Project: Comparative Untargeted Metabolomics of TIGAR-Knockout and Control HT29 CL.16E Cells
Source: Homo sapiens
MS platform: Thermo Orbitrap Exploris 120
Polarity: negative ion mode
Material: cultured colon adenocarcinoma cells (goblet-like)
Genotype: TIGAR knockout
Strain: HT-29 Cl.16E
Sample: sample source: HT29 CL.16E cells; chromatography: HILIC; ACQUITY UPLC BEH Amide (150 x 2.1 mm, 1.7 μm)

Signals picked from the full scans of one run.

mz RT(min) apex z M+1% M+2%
172.958 7.30 2.8e6 - - -
196.994 7.30 2.1e6 1 4 -
96.970 7.30 1.8e6 - - -
178.984 7.30 6.5e5 - - -
154.947 7.31 3.1e6 - - -
221.031 7.31 1.2e6 1 8 -
194.906 7.31 6.7e5 - - -
154.062 7.32 2.9e6 - - -
116.929 7.32 5.8e5 - - -
116.960 7.32 2.2e6 - - -
120.017 7.32 5.5e5 - - -
78.959 7.33 1.6e6 - - -
198.033 7.34 7.7e5 - - -
154.062 7.34 2.9e6 - - -
78.959 7.34 1.6e6 - - -
112.961 7.34 1.7e6 - - -
154.947 7.35 2.7e6 - - -
116.960 7.35 2.6e6 - - -
154.915 7.35 1.4e6 - - -
112.961 7.36 1.6e6 - - -
196.995 7.36 1.3e6 - - -
198.033 7.36 7.7e5 - - -
96.970 7.37 1.8e6 - - -
78.959 7.38 1.6e6 - - -
112.961 7.39 1.6e6 - - -
196.994 7.39 1.6e6 - - -
178.984 7.39 5.5e5 - - -
154.915 7.39 1.4e6 - - -
112.961 7.40 1.6e6 - - -
116.960 7.41 2.3e6 - - -
72.970 7.41 1.7e6 - - -
89.024 7.42 6.7e5 - - -
154.062 7.42 1.9e6 - - -
112.961 7.42 1.6e6 - - -
156.952 7.42 1.0e6 - - -
276.854 7.43 1.9e6 - - -
398.791 7.43 8.1e5 - - -
112.961 7.43 1.6e6 - - -
222.885 7.43 1.0e6 - - -
178.934 7.44 2.1e6 - - -
342.825 7.44 1.9e6 - - -
172.958 7.44 1.7e6 - - -
464.763 7.44 7.3e5 - - -
382.817 7.45 1.7e6 - - -
140.978 7.45 2.4e6 - - -
504.756 7.46 6.1e5 - - -
188.939 7.46 4.4e6 - - -
260.880 7.47 4.3e6 1 3 1
448.789 7.47 2.0e6 - - -
156.952 7.47 2.0e6 - - -
285.875 7.47 7.0e5 - - -
96.970 7.48 1.0e6 - - -
164.955 7.48 2.8e6 - - -
183.967 7.48 1.3e6 - - -
262.878 7.48 6.4e5 - - -
431.831 7.49 1.0e6 - - -
554.754 7.50 1.4e6 - - -
138.942 7.50 4.8e6 - - -
112.052 7.50 1.6e6 - - -
326.852 7.51 4.7e6 - - -
700.711 7.51 4.7e5 - - -
178.934 7.51 4.6e6 - - -
269.901 7.51 2.2e6 - - -
594.747 7.51 9.3e5 - - -
366.843 7.52 4.8e6 1 6 -
488.782 7.52 1.4e6 - - -
328.850 7.52 8.1e5 - - -
672.728 7.52 5.0e5 - - -
432.815 7.52 5.4e6 1 5 -
156.952 7.52 1.9e6 - - -
246.904 7.52 1.2e6 - - -
660.718 7.52 1.1e6 - - -
371.846 7.52 6.8e5 - - -
766.682 7.52 8.6e5 1 21 -
325.868 7.52 7.6e5 - - -
758.696 7.52 5.1e5 - - -
375.865 7.53 2.0e6 - - -
112.052 7.53 1.8e6 - - -
391.838 7.53 1.0e6 - - -
434.813 7.53 7.8e5 - - -
116.960 7.54 1.4e6 - - -
497.803 7.54 7.3e5 - - -
378.864 7.54 5.6e5 - - -
472.808 7.54 3.6e6 1 6 16
363.859 7.54 2.1e6 1 20 -
95.986 7.54 1.5e6 - - -
206.911 7.54 9.7e5 - - -
223.028 7.54 9.6e5 - - -
368.842 7.54 8.8e5 - - -
417.844 7.54 7.6e5 - - -
477.811 7.54 5.8e5 1 25 -
178.934 7.55 4.2e6 - - -
538.780 7.55 3.1e6 1 9 15
644.744 7.55 2.8e6 - - -
750.708 7.55 1.9e6 - - -
424.828 7.55 1.7e6 - - -
383.855 7.55 1.3e6 - - -
272.901 7.55 5.9e5 - - -
591.762 7.55 5.2e5 - - -
652.731 7.55 4.7e5 - - -
120.017 7.55 5.4e5 - - -
684.737 7.56 9.5e5 - - -
872.647 7.56 8.8e5 - - -
697.726 7.56 7.7e5 1 35 -
312.893 7.56 5.3e5 - - -
636.757 7.56 1.2e6 1 29 -
978.611 7.56 7.3e5 - - -
664.741 7.56 7.1e5 1 61 -
856.673 7.57 2.0e6 - - -
717.723 7.57 6.4e5 - - -
770.705 7.57 5.5e5 1 55 -
418.857 7.57 5.3e5 - - -
245.909 7.57 4.6e5 - - -
578.773 7.57 2.1e6 - - -
689.739 7.57 1.3e6 - - -
312.876 7.57 1.0e6 - - -
603.771 7.57 9.4e5 1 38 -
328.888 7.57 8.3e5 - - -
790.701 7.57 6.3e5 - - -
611.758 7.57 4.8e5 - - -
187.955 7.57 2.7e6 - - -
284.898 7.57 2.5e6 - - -
656.754 7.57 1.4e6 1 36 -
962.637 7.57 1.2e6 - - -
595.785 7.57 1.2e6 1 42 -
583.775 7.57 6.4e5 - - -
896.665 7.57 6.0e5 - - -
484.829 7.57 5.4e5 - - -
954.650 7.57 5.3e5 - - -
742.722 7.58 1.0e6 - - -
311.881 7.58 5.9e5 - - -
974.646 7.58 4.7e5 - - -
164.955 7.58 2.9e6 - - -
709.736 7.58 1.1e6 1 40 -
351.873 7.58 5.3e5 - - -
415.857 7.59 2.7e6 - - -
309.894 7.59 2.3e6 - - -
481.829 7.59 2.1e6 - - -
681.752 7.59 2.0e6 - - -
762.717 7.59 1.0e6 - - -
469.824 7.59 8.0e5 - - -
496.827 7.59 6.2e5 - - -
848.685 7.59 5.6e5 - - -
352.868 7.60 1.2e6 - - -
521.822 7.60 1.2e6 - - -
252.943 7.60 1.1e6 - - -
648.767 7.61 2.0e6 - - -
701.749 7.61 1.7e6 1 39 -
795.704 7.61 1.1e6 - - -
893.681 7.61 7.3e5 1 36 -
735.736 7.61 7.2e5 1 44 -
815.699 7.61 6.4e5 - - -
409.855 7.61 5.8e5 - - -
924.680 7.61 5.1e5 - - -
355.872 7.61 5.0e6 - - -
562.799 7.61 4.7e6 1 7 -
112.052 7.61 1.7e6 - - -
754.731 7.61 1.7e6 - - -
880.691 7.61 9.6e5 - - -
708.756 7.61 5.7e5 - - -
682.753 7.61 5.0e5 - - -
668.763 7.62 1.8e6 - - -
860.695 7.62 9.1e5 - - -
921.663 7.62 5.8e5 - - -
774.727 7.62 1.2e6 - - -
726.256 7.62 6.6e5 - - -
734.735 7.62 3.9e6 - - -
575.788 7.62 9.4e5 - - -
913.677 7.62 8.3e5 - - -
841.701 7.62 6.1e5 - - -
764.732 7.62 5.0e5 - - -
458.832 7.63 6.4e5 - - -
986.655 7.63 6.2e5 - - -
755.729 7.63 5.5e5 - - -
835.374 7.63 5.4e5 - - -
966.659 7.63 5.1e5 - - -
729.410 7.63 4.6e5 - - -
807.713 7.63 1.2e6 - - -
375.869 7.64 4.4e6 - - -
640.780 7.64 4.3e6 - - -
946.663 7.64 2.7e6 1 18 -
787.717 7.64 1.3e6 - - -
342.882 7.64 1.1e6 - - -
554.812 7.64 5.6e5 - - -
999.645 7.64 4.7e5 - - -
840.699 7.64 4.3e6 - - -
674.267 7.64 7.6e5 - - -
795.063 7.64 6.2e5 - - -
1030.644 7.64 4.9e5 - - -
228.939 7.64 4.9e5 - - -
779.730 7.65 2.6e6 - - -
808.711 7.65 5.9e5 - - -
682.254 7.65 5.2e5 - - -
649.268 7.65 5.1e5 - - -
588.299 7.65 4.7e5 2 91 -
534.815 7.65 4.6e5 - - -
673.765 7.65 4.1e6 - - -
693.762 7.65 3.6e6 - - -
620.783 7.65 3.5e6 - - -
885.694 7.65 1.4e6 - - -
780.232 7.65 5.7e5 - - -
726.748 7.66 3.8e6 - - -
587.797 7.66 2.2e6 1 19 -
184.968 7.66 1.4e6 - - -
409.356 7.66 8.7e5 - - -
727.250 7.66 8.0e5 - - -
641.281 7.66 7.9e5 - - -
833.214 7.66 6.0e5 - - -
906.016 7.66 5.9e5 - - -
702.094 7.66 4.9e5 - - -
800.053 7.66 4.7e5 - - -
799.726 7.66 2.5e6 - - -
567.801 7.66 1.8e6 - - -
304.901 7.66 6.3e5 - - -
813.384 7.66 6.2e5 - - -
662.774 7.66 5.1e5 - - -
461.837 7.66 1.1e6 - - -
145.984 7.67 9.6e5 - - -
727.750 7.67 7.3e5 - - -
376.897 7.67 5.9e5 - - -
853.210 7.67 5.2e5 2 110 -
376.370 7.67 5.2e5 - - -
187.955 7.67 3.3e6 - - -
886.196 7.67 4.9e5 - - -
746.744 7.68 3.3e6 - - -
396.861 7.68 7.5e5 - - -
706.260 7.68 7.4e5 - - -
100.986 7.68 3.4e6 - - -
1011.653 7.68 1.1e6 1 28 -
780.733 7.68 6.4e5 - - -
848.706 7.68 5.1e5 - - -
938.676 7.69 1.2e6 - - -
228.938 7.69 4.6e5 - - -
958.672 7.69 1.1e6 - - -
239.060 7.69 6.3e5 - - -
674.766 7.69 6.3e5 - - -
356.374 7.69 5.8e5 - - -
852.707 7.70 1.9e6 - - -
949.344 7.70 6.6e5 - - -
895.702 7.70 4.7e5 - - -
96.977 7.70 8.5e5 - - -
387.878 7.70 8.4e5 - - -
163.963 7.71 5.5e5 - - -
264.908 7.71 5.2e5 - - -
621.784 7.71 5.2e5 - - -
272.922 7.71 4.9e5 - - -
694.759 7.71 1.1e6 - - -
641.777 7.71 9.7e5 - - -
747.246 7.71 7.0e5 - - -
905.690 7.71 1.5e6 - - -
336.900 7.71 1.4e6 - - -
884.027 7.71 6.3e5 - - -
832.712 7.72 2.2e6 1 25 -
724.085 7.72 1.0e6 - - -
694.264 7.72 6.7e5 - - -
779.238 7.72 6.4e5 - - -
991.658 7.72 1.3e6 - - -
843.380 7.72 1.1e6 - - -
159.010 7.72 7.0e5 - - -
621.285 7.72 5.4e5 - - -
865.371 7.73 1.1e6 - - -
608.790 7.73 6.7e5 - - -
800.228 7.73 6.1e5 - - -
119.017 7.74 6.0e6 - - -
172.958 7.74 2.0e6 - - -
936.014 7.74 9.9e5 - - -
368.383 7.74 2.5e6 - - -
237.932 7.74 8.8e5 - - -
180.991 7.74 5.2e5 - - -
737.751 7.75 5.4e5 - - -
808.727 7.75 4.9e5 - - -
402.872 7.75 1.7e6 - - -
772.743 7.75 1.2e6 - - -
688.764 7.75 1.1e6 - - -
436.844 7.75 7.3e5 - - -
564.791 7.75 6.5e5 - - -
484.850 7.75 5.2e5 - - -
820.718 7.75 5.0e5 - - -
879.368 7.75 4.7e5 - - -
202.953 7.76 2.5e6 - - -
96.977 7.76 9.1e5 - - -
795.397 7.76 5.4e5 - - -
228.924 7.76 5.2e5 - - -
696.769 7.76 1.4e6 - - -
749.761 7.76 5.8e5 - - -
449.843 7.77 7.3e5 - - -
698.774 7.77 7.1e5 - - -
211.953 7.77 6.6e5 - - -
944.354 7.77 6.1e5 - - -
314.900 7.77 2.3e6 - - -
772.244 7.77 1.9e6 - - -
737.416 7.77 9.0e5 - - -
171.960 7.77 7.8e5 - - -
434.855 7.77 7.8e5 - - -
134.973 7.78 1.8e6 - - -
768.081 7.78 6.2e5 - - -
586.817 7.78 6.0e5 - - -
780.734 7.78 5.3e5 - - -
914.693 7.78 4.9e5 - - -
555.825 7.78 4.9e5 - - -
830.049 7.78 1.3e6 - - -
163.963 7.78 7.5e5 - - -
361.906 7.78 6.6e5 - - -
661.772 7.78 6.2e5 - - -
376.865 7.78 5.9e5 - - -
932.695 7.78 5.9e5 - - -
588.794 7.78 5.8e5 - - -
929.705 7.78 5.7e5 - - -
1044.640 7.78 5.5e5 - - -
256.927 7.79 2.6e6 - - -
1003.667 7.79 2.3e6 - - -
825.227 7.79 1.7e6 - - -
878.707 7.79 1.4e6 - - -
416.899 7.79 1.1e6 - - -
911.701 7.79 6.6e5 - - -
909.033 7.79 6.2e5 - - -
296.908 7.79 5.9e5 - - -
971.685 7.79 5.5e5 - - -
966.345 7.79 5.4e5 - - -
295.405 7.79 5.4e5 - - -
119.017 7.79 5.4e6 - - -
429.879 7.79 5.6e5 - - -
866.717 7.80 9.4e5 - - -
719.429 7.80 8.2e5 - - -
449.860 7.80 7.5e5 - - -
858.717 7.80 6.8e5 - - -
697.105 7.80 5.8e5 - - -
931.024 7.80 5.7e5 - - -
80.012 7.80 1.5e6 - - -
166.957 7.80 1.4e6 - - -
845.222 7.80 1.1e6 - - -
825.394 7.80 1.0e6 - - -
754.751 7.80 8.2e5 - - -
972.680 7.80 5.6e5 - - -
174.966 7.80 5.2e5 - - -
739.428 7.80 4.6e5 - - -
698.272 7.80 1.8e6 - - -
507.835 7.80 1.6e6 - - -
574.820 7.80 1.0e6 - - -
404.872 7.80 6.0e5 - - -
706.780 7.80 5.3e5 - - -
877.707 7.81 4.9e6 - - -
897.703 7.81 4.5e6 - - -
789.404 7.81 3.3e6 - - -
348.387 7.81 2.8e6 - - -
895.368 7.81 1.9e6 - - -
96.988 7.81 1.1e6 - - -
860.380 7.81 9.6e5 - - -
699.772 7.81 9.2e5 - - -
873.712 7.81 8.7e5 - - -
732.426 7.81 8.3e5 - - -
96.977 7.81 8.1e5 - - -
760.754 7.81 8.1e5 - - -
844.047 7.81 6.7e5 - - -
808.726 7.81 5.2e5 - - -
296.919 7.81 3.0e6 - - -
838.055 7.81 2.8e6 - - -
402.883 7.81 2.7e6 - - -
794.728 7.81 1.3e6 - - -
351.889 7.81 8.1e5 - - -
73.976 7.81 6.3e5 - - -
773.403 7.81 5.9e5 - - -
845.391 7.81 5.7e5 - - -
702.095 7.81 5.5e5 - - -
1004.669 7.81 5.4e5 - - -
879.036 7.81 4.8e5 - - -
119.017 7.82 5.3e6 - - -
864.717 7.82 3.1e6 - - -
719.262 7.82 2.6e6 - - -
803.069 7.82 1.2e6 - - -
817.397 7.82 8.5e5 - - -
910.201 7.82 8.0e5 - - -
396.893 7.82 7.1e5 - - -
825.728 7.82 2.7e6 1 39 -
190.955 7.82 2.3e6 - - -
686.276 7.82 2.3e6 2 61 -
633.294 7.82 2.2e6 - - -
772.747 7.82 1.4e6 - - -
984.173 7.82 1.3e6 2 78 -
951.187 7.82 9.1e5 2 102 -
714.754 7.82 7.3e5 1 60 -
82.085 7.82 5.7e5 - - -
376.864 7.82 5.3e5 - - -
163.963 7.82 5.2e5 - - -
417.862 7.82 5.1e5 - - -
939.178 7.82 4.7e5 - - -
1036.653 7.83 4.2e6 1 18 -
970.681 7.83 2.9e6 - - -
732.091 7.83 2.4e6 - - -
873.377 7.83 2.1e6 - - -
184.968 7.83 1.9e6 - - -
201.071 7.83 7.1e5 - - -
966.345 7.83 6.3e5 - - -
1004.169 7.83 6.2e5 - - -
684.107 7.83 5.9e5 - - -
931.358 7.83 5.7e5 - - -
335.398 7.83 5.5e5 - - -
705.771 7.83 5.4e5 - - -
466.859 7.83 4.9e5 - - -
844.721 7.83 5.3e6 1 17 -
